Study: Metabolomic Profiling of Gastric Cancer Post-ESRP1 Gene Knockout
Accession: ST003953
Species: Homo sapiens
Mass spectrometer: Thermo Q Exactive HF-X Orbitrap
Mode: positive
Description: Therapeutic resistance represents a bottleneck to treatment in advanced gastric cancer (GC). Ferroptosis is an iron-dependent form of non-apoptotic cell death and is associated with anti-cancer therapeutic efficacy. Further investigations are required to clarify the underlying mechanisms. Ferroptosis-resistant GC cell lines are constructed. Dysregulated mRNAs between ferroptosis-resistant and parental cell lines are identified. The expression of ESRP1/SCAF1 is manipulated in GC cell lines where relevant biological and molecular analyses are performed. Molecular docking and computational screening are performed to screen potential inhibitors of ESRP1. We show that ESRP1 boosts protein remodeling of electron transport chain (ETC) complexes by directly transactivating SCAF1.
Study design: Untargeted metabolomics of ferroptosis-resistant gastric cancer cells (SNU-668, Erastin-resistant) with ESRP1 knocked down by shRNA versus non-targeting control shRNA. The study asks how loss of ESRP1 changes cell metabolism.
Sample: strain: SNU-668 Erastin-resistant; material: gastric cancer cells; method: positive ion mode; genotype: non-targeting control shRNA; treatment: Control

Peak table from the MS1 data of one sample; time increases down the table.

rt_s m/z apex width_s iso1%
196 95.044 5.8e6 2 -
197 102.128 1.1e7 3 -
197 100.025 1.0e7 7 -
197 616.774 1.5e6 3 58
198 83.536 8.3e6 12 -
198 84.067 1.4e6 3 -
198 680.803 1.1e6 2 88
198 102.092 9.1e6 2 -
198 532.260 2.1e6 3 38
198 277.618 8.5e5 3 -
199 503.962 1.4e6 5 85
199 114.074 1.0e7 5 5
199 82.014 7.9e6 4 -
200 103.112 7.5e6 3 -
200 74.033 1.9e6 12 -
200 118.035 1.3e6 35 -
200 289.161 8.8e5 5 -
200 527.815 8.1e5 4 63
200 95.044 6.5e6 4 -
200 73.532 1.2e7 4 -
200 88.076 6.2e6 5 -
200 258.115 1.0e6 4 -
200 320.160 8.9e5 5 -
201 88.112 4.2e6 3 -
201 360.212 1.2e6 4 -
201 433.247 1.0e6 3 -
202 180.102 8.1e5 4 -
202 102.092 9.7e6 8 -
202 373.213 2.8e6 3 44
202 432.279 1.9e6 3 19
202 118.035 1.2e6 8 -
202 202.128 8.3e5 38 -
203 114.073 9.2e6 3 4
203 384.197 2.2e6 3 77
203 745.418 2.2e6 3 35
203 256.467 2.1e6 3 38
203 73.532 1.3e7 3 -
204 83.536 8.4e6 8 -
204 190.089 2.6e6 5 -
204 84.067 1.7e6 7 -
204 100.025 1.0e7 6 -
204 95.044 6.7e6 4 -
204 139.112 1.3e6 133 -
205 88.076 6.2e6 3 -
205 83.086 4.9e6 25 -
205 261.144 1.7e6 4 -
205 162.574 1.3e6 3 -
205 245.185 1.2e6 4 -
205 86.097 4.0e6 76 -
206 82.014 8.5e6 2 -
206 84.079 1.4e6 5 -
206 262.055 1.8e6 4 -
207 194.081 1.3e7 4 8
207 172.070 1.0e6 23 -
207 216.063 1.1e6 4 -
208 102.128 1.2e7 14 -
208 95.044 7.1e6 3 -
208 396.176 2.4e6 4 20
208 230.089 1.6e6 3 35
208 378.165 1.2e6 3 -
209 74.033 2.1e6 7 -
209 81.070 2.9e6 66 -
209 163.045 8.3e5 86 -
209 527.640 8.1e5 3 86
210 102.092 1.1e7 19 -
210 103.112 8.8e6 8 -
210 219.112 1.2e6 2 -
210 202.086 9.9e5 4 -
211 346.196 3.7e6 4 16
211 357.285 1.4e6 6 -
211 378.214 2.3e6 7 25
211 408.233 2.0e6 6 27
211 187.107 1.2e6 3 -
212 100.025 1.1e7 7 -
212 82.014 9.6e6 8 -
212 95.044 7.7e6 6 -
212 398.204 4.2e6 4 27
212 425.223 3.0e6 6 30
212 202.131 2.6e6 4 25
212 209.165 8.8e5 9 -
212 385.316 7.9e6 7 18
212 322.248 7.7e6 6 21
212 74.033 2.2e6 9 -
212 476.306 1.5e6 3 -
213 114.073 9.5e6 14 6
213 450.498 8.2e5 4 -
213 130.017 4.6e6 20 -
214 132.102 9.7e6 5 -
214 103.112 8.6e6 4 -
215 214.062 3.9e6 3 12
216 245.185 1.3e6 3 -
216 102.128 1.3e7 7 -
216 95.044 7.8e6 3 -
217 82.014 8.9e6 4 -
217 88.076 6.3e6 14 -
218 83.086 5.0e6 17 -
218 639.855 1.1e6 4 85
218 385.243 8.1e5 3 -
219 100.025 1.1e7 8 -
220 74.033 2.4e6 5 -
220 520.332 1.5e6 3 -
221 243.133 1.1e6 4 -
222 88.076 6.5e6 5 -
222 85.102 2.0e6 3 -
222 506.582 1.3e6 3 84
223 437.863 1.6e6 7 60
223 783.877 2.0e6 7 -
223 172.070 9.0e5 8 -
224 82.014 1.1e7 11 -
224 114.073 9.4e6 11 5
224 84.067 2.0e6 6 -
224 778.134 1.2e7 7 7
224 95.044 9.0e6 9 -
224 627.102 1.7e6 5 -
224 626.901 1.5e6 4 -
224 627.303 1.5e6 3 -
224 626.701 1.2e6 5 -
224 1036.509 1.1e6 8 -
225 783.377 2.3e6 7 33
225 778.886 1.3e6 7 -
225 789.119 9.2e5 7 53
225 783.125 1.8e6 6 155
226 777.633 9.0e6 7 40
226 1036.844 1.7e6 7 105
226 467.322 1.3e6 3 -
226 530.261 8.1e5 3 114
227 103.112 8.0e6 11 -
227 753.328 1.0e6 2 58
227 88.112 5.9e6 17 -
228 95.044 8.9e6 2 -
228 281.095 1.1e6 4 -
228 83.536 1.0e7 24 -
228 91.058 2.9e6 24 -
228 71.030 2.4e6 72 -
228 564.358 1.3e6 3 -
229 132.102 9.8e6 12 -
229 74.033 2.6e6 5 -
229 170.063 1.2e6 7 -
230 102.092 1.2e7 3 -
230 763.564 1.2e6 3 -
230 104.061 1.3e6 12 -
231 84.067 2.1e6 5 -
231 114.073 1.0e7 8 5
231 95.044 8.9e6 4 -
231 100.025 1.2e7 5 -
231 758.971 2.9e6 10 -
232 759.172 2.0e6 10 -
232 102.034 1.9e6 23 -
232 948.214 1.7e6 10 37
232 763.365 1.1e6 6 -
232 103.112 8.0e6 3 -
232 948.963 9.7e5 10 -
233 948.464 1.8e6 12 -
233 695.038 1.2e6 4 105
233 82.014 1.0e7 6 -
233 74.033 2.8e6 8 -
233 948.713 1.6e6 11 -
234 132.102 9.3e6 6 -
234 81.070 3.0e6 25 -
234 84.078 2.3e6 7 -
234 759.371 1.5e6 7 -
234 298.222 8.3e5 8 -
235 758.771 2.1e6 11 -
235 495.088 1.4e6 5 -
235 763.764 7.8e5 6 -
235 100.025 1.1e7 2 -
235 103.112 7.9e6 3 10
235 758.571 8.7e5 13 -
236 593.905 3.6e6 19 -
236 608.384 9.8e5 3 -
236 88.112 5.9e6 8 -
237 132.102 9.0e6 4 -
237 198.127 1.4e6 5 -
237 303.177 1.3e6 15 -
238 281.195 1.6e6 17 -
238 100.025 1.1e7 3 -
238 102.092 1.2e7 2 -
238 103.112 8.2e6 14 -
238 574.622 8.8e5 3 -
238 494.921 7.8e5 9 -
239 594.506 1.4e6 3 -
240 260.185 1.0e7 4 17
240 574.288 8.1e5 3 -
240 132.102 9.0e6 7 -
240 114.073 8.9e6 5 6
240 83.086 5.4e6 18 -
240 495.256 1.5e6 11 -
241 88.076 6.4e6 16 -
241 94.065 1.1e6 14 -
241 594.106 3.4e6 4 -
241 170.117 3.0e6 4 -
241 172.133 2.2e6 11 -
241 104.061 1.5e6 10 -
241 251.123 1.2e6 4 -
241 210.110 9.5e5 2 -
242 188.128 1.9e6 4 -
242 270.154 8.3e5 2 -
242 125.096 8.0e5 7 -
242 125.986 2.5e6 177 -
242 742.130 1.7e6 7 -
